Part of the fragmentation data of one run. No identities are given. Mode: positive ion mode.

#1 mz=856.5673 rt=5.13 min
184.073 146
566.380 181
612.382 108
626.400 17
768.455 8
780.540 11
798.557 58
838.549 15
838.590 10
856.565 999

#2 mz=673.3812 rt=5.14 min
184.071 999
184.092 108
548.022 140

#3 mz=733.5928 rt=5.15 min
184.073 334
675.538 999

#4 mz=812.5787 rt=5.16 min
184.072 41
623.499 999
671.553 60
795.520 210

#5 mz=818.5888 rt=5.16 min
184.073 400
623.501 55
730.493 23
782.563 74
784.579 454
800.575 578
818.582 999

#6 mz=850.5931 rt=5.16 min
184.073 194
816.584 34
832.580 403
850.586 999

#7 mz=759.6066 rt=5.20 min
184.073 409
618.510 102
701.555 999

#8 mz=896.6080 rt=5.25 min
184.073 201
554.515 39
572.515 58
572.539 40
808.559 60
809.581 63
820.550 166
836.469 103
838.558 902
896.599 999

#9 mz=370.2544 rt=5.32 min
86.098 14
118.921 56
136.930 26
162.946 237
184.072 25
222.018 52
262.253 141
353.341 16
361.251 244
370.256 999

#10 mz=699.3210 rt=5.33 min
184.074 731
262.254 218
263.256 135
500.486 52
501.486 109
518.494 122
519.491 502
537.502 53
640.464 45
681.548 999

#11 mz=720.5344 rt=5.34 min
184.073 67
280.262 14
461.789 13
500.480 78
518.491 79
519.493 12
680.427 29
690.995 45
691.494 26
720.529 999

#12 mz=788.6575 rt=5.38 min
184.073 619
599.499 131
601.512 95
602.521 179
603.522 509
647.493 263
701.556 999

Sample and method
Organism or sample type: Mus musculus
Material: kidney
Health: control
Genotype: db/m
Enos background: +/+
Data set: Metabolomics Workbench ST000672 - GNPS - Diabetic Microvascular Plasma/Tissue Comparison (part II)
